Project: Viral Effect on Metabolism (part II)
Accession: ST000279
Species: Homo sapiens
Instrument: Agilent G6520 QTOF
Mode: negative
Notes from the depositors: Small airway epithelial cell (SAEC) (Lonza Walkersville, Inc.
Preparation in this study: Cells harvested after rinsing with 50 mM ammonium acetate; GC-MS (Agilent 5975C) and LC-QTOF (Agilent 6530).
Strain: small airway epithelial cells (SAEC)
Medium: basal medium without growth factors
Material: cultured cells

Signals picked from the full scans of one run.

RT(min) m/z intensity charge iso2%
5.41 842.589 7.0e3 1 -
5.45 838.558 6.0e3 - -
5.46 836.541 4.6e3 - -
5.51 247.047 1.5e4 - -
5.55 812.543 2.4e4 1 -
5.55 816.571 5.3e3 - -
5.58 814.557 1.5e4 1 -
5.60 811.530 5.7e3 - -
5.65 810.526 1.2e4 - -
5.71 790.549 1.2e4 - -
5.71 271.084 4.7e3 - -
5.76 788.543 9.3e4 1 -
5.81 135.031 7.8e3 - -
5.83 808.510 5.2e3 - -
5.85 786.528 6.5e4 1 -
5.90 784.511 9.2e3 1 -
6.00 760.512 7.8e4 1 13
6.03 782.493 6.4e3 1 -
6.06 61.989 5.2e3 - -
6.11 758.496 2.9e4 1 -
6.11 253.074 5.9e3 - -
6.26 248.972 1.5e4 - -
6.28 732.481 1.8e4 1 15
6.43 249.031 7.5e3 1 -
6.43 274.054 4.6e3 1 34
6.50 247.048 1.5e4 1 -
6.50 180.066 1.4e4 - -
6.50 267.074 1.1e4 - -
6.66 164.035 5.4e3 - -
6.76 183.017 7.4e3 - -
6.90 247.045 5.2e3 - -
6.93 109.041 7.8e3 - -
6.96 145.062 9.0e5 - -
6.96 329.086 2.7e4 - -
6.96 357.131 2.1e4 - -
6.98 127.051 7.9e4 - -
6.98 147.066 7.4e3 - -
7.03 146.064 5.3e4 - -
7.03 128.037 2.6e4 - -
7.03 497.136 9.3e3 1 13
7.38 351.071 5.2e3 - -
7.45 343.094 9.9e3 - -
7.46 358.133 4.3e3 - -
7.73 118.051 1.2e4 - -
7.75 481.162 3.1e4 1 6
7.80 649.213 9.7e3 - -
7.81 313.112 1.5e5 - -
7.81 286.101 8.3e3 - -
7.83 335.094 3.4e4 1 -
7.85 525.127 7.7e3 1 -
7.85 671.195 7.5e3 1 9
7.85 168.046 5.5e3 1 -
7.86 357.076 1.8e4 1 -
7.86 503.144 1.7e4 1 -
7.88 314.115 2.0e4 1 -
7.88 273.008 6.9e3 - -
7.88 263.033 4.6e3 - -
7.90 167.043 7.4e4 - -
7.91 344.095 4.5e3 - -
7.95 322.112 1.5e4 - -
7.98 272.086 5.9e3 - -
8.01 561.103 4.5e3 1 45
8.05 1176.235 1.7e4 1 10
8.05 171.138 9.5e3 1 -
8.05 539.121 8.9e3 1 41
8.05 293.179 7.7e3 1 -
8.05 1174.219 5.4e3 1 -
8.06 255.233 1.5e5 1 -
8.06 283.264 6.8e4 1 3
8.06 253.217 4.0e4 1 -
8.06 281.248 3.5e4 1 -
8.06 227.201 3.4e4 1 -
8.06 241.217 2.6e4 1 -
8.06 269.248 1.5e4 1 -
8.06 265.147 1.2e4 1 9
8.06 143.107 1.1e4 - -
8.06 267.232 9.2e3 1 -
8.06 217.003 7.3e3 - -
8.06 325.184 6.8e3 1 -
8.06 311.168 5.9e3 1 -
8.06 1186.152 4.7e3 - -
8.10 279.232 7.7e3 1 -
8.10 393.053 7.4e3 1 38
8.10 597.079 5.0e3 1 -
8.10 239.201 4.3e3 1 -
8.11 371.070 2.0e4 1 -
8.11 242.176 4.3e3 - -
8.13 121.029 4.8e3 - -
8.16 227.064 3.1e4 - -
8.20 257.072 9.3e3 - -
8.20 373.066 7.9e3 - -
8.21 429.028 1.1e4 1 68
8.23 249.042 1.1e4 1 -
8.25 203.020 6.1e4 1 -
8.28 225.002 9.6e3 - -
8.28 262.977 5.3e3 - -
8.30 205.018 1.9e4 1 -
8.30 260.979 7.5e3 - -
8.30 486.987 6.2e3 1 101
8.30 546.943 4.5e3 1 50
8.31 309.072 4.9e3 - -
8.31 318.937 4.4e3 - -
8.35 378.893 4.7e3 - -
8.43 982.991 8.6e4 1 4
8.43 966.001 7.7e4 - -
8.43 1033.988 3.4e4 1 -
8.43 955.972 2.3e4 1 36
8.43 1040.037 8.9e3 - -
8.46 212.021 7.2e3 - -
8.48 463.099 7.4e3 1 41
8.50 521.058 5.3e3 1 74
8.51 405.141 1.0e4 1 -
8.68 257.054 4.9e3 - -
8.91 414.141 9.0e3 - -
8.95 155.065 5.9e3 - -
9.00 154.062 7.3e4 - -
9.05 392.159 1.2e4 - -
9.20 411.202 4.7e3 - -
9.21 131.046 6.9e3 - -
9.21 131.081 5.4e3 - -
9.31 173.104 1.8e4 1 -
9.46 116.972 7.9e3 - -
9.53 528.880 6.4e3 - -
9.58 412.963 2.0e4 - -
9.58 247.041 1.7e4 - -
9.58 472.919 8.0e3 1 31
9.58 675.041 8.0e3 - -
9.59 846.920 4.8e3 - -
9.59 530.878 4.7e3 - -
9.61 733.000 6.4e3 1 -
9.61 989.086 4.6e3 - -
9.63 468.924 1.2e4 - -
9.63 788.961 7.0e3 1 -
9.68 261.060 7.0e3 1 -
9.69 355.005 2.9e4 1 -
9.69 470.921 1.6e4 1 -
9.69 790.959 5.3e3 1 -
9.69 354.010 4.8e3 - -
9.71 991.084 7.0e3 1 67
9.71 616.087 6.0e3 - -
9.73 614.090 7.5e3 - -
9.73 617.083 7.1e3 - -
9.73 1049.043 4.4e3 - -
9.74 410.966 2.0e4 - -
9.74 414.962 7.5e3 - -
9.76 295.050 3.0e5 1 36
9.76 615.085 2.6e4 - -
9.76 729.005 8.4e3 - -
9.76 218.103 4.3e3 - -
9.78 94.925 4.6e3 - -
9.79 353.007 4.2e4 - -
9.79 673.043 1.9e4 - -
9.79 671.046 1.8e4 - -
9.79 731.002 1.1e4 - -
9.79 92.928 7.4e3 - -
9.79 786.963 4.4e3 - -
9.83 357.008 7.2e3 - -
9.84 613.088 3.4e4 - -
9.88 376.986 4.9e3 - -
9.88 674.046 4.4e3 - -
9.89 933.125 9.7e3 - -
9.91 557.126 2.6e4 - -
9.91 556.132 1.2e4 - -
9.91 299.049 6.3e3 - -
9.91 874.172 4.9e3 - -
9.96 555.129 5.7e4 - -
9.96 187.042 3.4e4 1 -
9.96 873.169 1.4e4 - -
9.96 931.128 8.1e3 1 -
9.96 146.983 6.3e3 - -
9.98 817.208 1.6e4 - -
9.98 186.045 8.3e3 - -
9.99 558.129 5.3e3 - -
10.03 1193.207 4.7e3 1 52
10.03 935.123 4.4e3 - -
10.04 815.210 3.3e4 1 -
10.04 875.167 1.2e4 1 -
10.04 818.210 5.2e3 1 -
10.06 171.027 9.0e3 - -
10.06 1133.250 7.1e3 1 86
10.06 374.989 6.9e3 - -
10.08 317.031 1.9e4 - -
10.08 349.104 1.3e4 - -
10.08 377.051 8.7e3 - -
10.09 1075.292 1.1e4 1 64
10.11 319.028 7.4e3 - -
10.16 577.111 1.0e4 1 -
10.16 661.098 4.8e3 - -
10.18 837.191 5.3e3 1 -
10.24 483.099 1.0e4 - -
10.24 321.092 1.0e4 - -
10.26 683.156 5.2e3 - -
10.28 760.252 4.8e3 1 -
10.29 319.094 1.6e5 1 -
10.29 757.251 8.1e4 1 -
10.29 499.169 5.4e4 - -
10.29 240.092 1.7e4 - -
10.29 995.350 6.8e3 1 33
10.29 402.098 6.0e3 - -
10.31 1017.333 4.3e4 1 29
